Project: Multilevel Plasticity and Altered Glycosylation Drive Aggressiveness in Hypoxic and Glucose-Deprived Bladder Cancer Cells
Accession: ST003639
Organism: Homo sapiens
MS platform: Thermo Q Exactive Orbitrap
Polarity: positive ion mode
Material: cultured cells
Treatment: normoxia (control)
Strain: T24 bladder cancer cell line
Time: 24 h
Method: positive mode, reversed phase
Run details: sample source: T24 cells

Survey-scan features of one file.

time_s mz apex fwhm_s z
658 503.4276 3.8e5 208 -
660 136.0107 3.5e5 7 -
661 135.9798 5.0e5 16 -
661 483.4590 3.6e5 257 -
662 531.4591 2.0e6 318 -
662 136.0310 7.0e5 21 -
662 506.4470 4.1e5 218 -
662 271.2743 3.8e5 5 -
663 136.0135 7.6e5 11 -
663 518.4472 5.0e5 256 -
665 136.0286 3.9e5 17 -
666 136.0162 4.7e5 40 -
670 532.4627 7.6e5 318 -
672 530.4471 4.8e5 300 -
673 541.4433 8.8e5 315 -
673 493.4434 7.3e5 233 1
673 515.4278 4.7e5 208 1
673 136.0115 4.1e5 7 -
673 554.4959 4.0e5 304 -
676 135.9785 4.9e5 24 -
677 136.0172 4.2e5 9 -
678 284.2946 2.5e6 7 1
680 521.4749 1.8e6 318 1
680 507.4592 1.7e6 316 -
680 510.4785 5.0e5 315 -
681 519.4591 2.0e6 318 -
681 533.4747 1.5e6 319 -
681 529.4434 1.3e6 318 -
681 544.4627 6.0e5 318 -
681 363.2528 5.7e5 16 1
681 546.4784 5.0e5 316 -
681 553.4432 4.9e5 318 -
681 136.0166 4.7e5 52 -
681 527.4277 4.2e5 240 -
685 543.4590 1.5e6 318 -
685 542.4470 3.7e5 318 -
686 545.4748 1.3e6 311 -
686 555.4586 8.5e5 319 1
686 508.4628 6.2e5 306 -
688 310.3102 7.1e5 5 1
688 534.4783 6.0e5 318 -
688 567.4585 4.7e5 311 -
692 89.0715 1.0e6 20 -
692 136.0269 4.7e5 98 -
701 89.0715 9.1e5 12 -
705 136.0166 3.7e5 26 -
725 136.0162 4.2e5 39 -
725 195.1227 4.0e5 364 -
727 135.9795 4.5e5 8 -
733 135.9803 3.8e5 11 -
740 138.0773 2.0e6 310 -
743 136.0165 4.1e5 23 -
748 566.4958 3.7e5 319 -
756 391.2835 2.9e7 7 1
756 149.0232 1.5e7 8 1
756 413.2656 2.1e6 7 1
756 167.0337 6.2e5 7 -
756 429.2395 6.2e5 7 1
756 71.0862 3.7e5 8 -
758 121.0286 7.1e5 8 -
758 113.1327 4.4e5 7 -
758 190.0497 3.8e5 8 -
762 536.1649 6.8e5 30 1
763 371.3153 1.1e6 8 1
763 136.0639 4.4e5 46 -
764 612.1808 4.4e5 89 1
767 136.0167 5.2e5 35 -
767 136.0270 4.6e5 216 -
768 611.1833 6.4e5 89 -
770 135.9800 4.4e5 9 -
770 136.0161 4.2e5 27 -
770 685.2017 3.4e5 300 -
772 610.1828 1.2e6 90 -
774 401.3412 7.5e5 7 1
783 338.3413 3.0e6 8 1
787 135.9793 3.8e5 18 -
793 136.0163 3.6e5 22 -
794 89.0715 8.8e5 90 -
803 136.0164 4.1e5 23 -
807 74.0971 9.6e5 292 -
813 684.2011 5.4e5 302 -
820 89.0715 8.6e5 35 -
820 136.0645 3.8e5 7 -
824 136.0636 3.9e5 53 -
825 547.4906 5.2e5 307 -
826 136.0164 4.0e5 28 -
833 136.0164 3.9e5 12 -
842 89.0715 8.8e5 11 -
849 135.9799 4.1e5 16 -
853 136.0215 5.4e7 78 -
853 511.4902 4.2e5 303 1
855 557.4744 8.0e5 310 1
855 523.4907 7.7e5 304 -
855 559.4902 3.9e5 296 -
860 136.0163 4.0e5 51 -
861 135.9790 4.0e5 22 -
864 136.0651 3.6e5 11 -
880 136.0215 5.1e7 50 -
880 150.0372 5.4e6 55 -
887 136.0305 3.7e5 14 -
